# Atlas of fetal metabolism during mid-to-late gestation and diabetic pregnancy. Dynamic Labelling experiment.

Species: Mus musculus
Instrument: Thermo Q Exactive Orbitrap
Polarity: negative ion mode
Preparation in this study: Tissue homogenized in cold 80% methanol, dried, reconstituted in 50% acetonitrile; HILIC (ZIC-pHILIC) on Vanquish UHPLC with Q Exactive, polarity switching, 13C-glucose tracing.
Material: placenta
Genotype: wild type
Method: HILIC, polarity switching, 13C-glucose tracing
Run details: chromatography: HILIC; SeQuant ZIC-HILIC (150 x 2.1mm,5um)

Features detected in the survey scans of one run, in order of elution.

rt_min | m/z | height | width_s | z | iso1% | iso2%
6.44 | 417.178 | 5.4e4 | 15 | - | - | -
6.44 | 152.994 | 4.7e4 | 21 | - | - | -
6.44 | 224.979 | 4.2e4 | 12 | - | - | -
6.44 | 166.012 | 4.0e4 | 18 | - | - | -
6.44 | 470.224 | 4.0e4 | 21 | - | - | -
6.44 | 144.029 | 3.9e4 | 39 | - | - | -
6.44 | 72.992 | 3.8e4 | 72 | - | - | -
6.44 | 377.057 | 3.8e4 | 12 | - | - | -
6.44 | 372.139 | 3.7e4 | 12 | - | - | -
6.44 | 157.060 | 3.7e4 | 47 | - | - | -
6.44 | 328.167 | 3.7e4 | 12 | - | - | -
6.44 | 184.060 | 3.1e4 | 49 | - | - | -
6.44 | 121.050 | 2.1e4 | 24 | - | - | -
6.44 | 154.997 | 2.0e4 | 24 | - | - | -
6.44 | 100.003 | 1.8e4 | 123 | - | - | -
6.44 | 148.042 | 1.8e4 | 16 | - | - | -
6.49 | 314.904 | 2.0e5 | 12 | - | - | -
6.49 | 193.012 | 1.8e5 | 12 | - | - | -
6.49 | 223.067 | 1.8e5 | 15 | - | - | -
6.49 | 198.953 | 1.8e5 | 22 | - | - | -
6.49 | 102.018 | 1.7e5 | 29 | - | - | -
6.49 | 294.992 | 1.6e5 | 15 | - | - | -
6.49 | 257.924 | 1.3e5 | 12 | - | - | -
6.49 | 293.054 | 1.3e5 | 12 | - | - | -
6.49 | 286.911 | 1.3e5 | 12 | - | - | -
6.49 | 303.001 | 1.2e5 | 12 | - | - | -
6.49 | 226.038 | 1.2e5 | 22 | - | - | -
6.49 | 336.897 | 1.1e5 | 16 | - | - | -
6.49 | 209.065 | 1.0e5 | 16 | - | - | -
6.49 | 275.934 | 9.7e4 | 12 | - | - | -
6.49 | 259.920 | 8.7e4 | 12 | - | - | -
6.49 | 371.135 | 8.5e4 | 16 | - | - | -
6.49 | 418.111 | 8.3e4 | 12 | - | - | -
6.49 | 91.030 | 8.2e4 | 56 | - | - | -
6.49 | 284.048 | 8.0e4 | 10 | - | - | -
6.49 | 195.009 | 7.0e4 | 12 | - | - | -
6.49 | 291.065 | 6.2e4 | 12 | - | - | -
6.49 | 260.917 | 6.1e4 | 10 | - | - | -
6.49 | 197.957 | 5.0e4 | 19 | - | - | -
6.49 | 269.013 | 4.9e4 | 12 | - | - | -
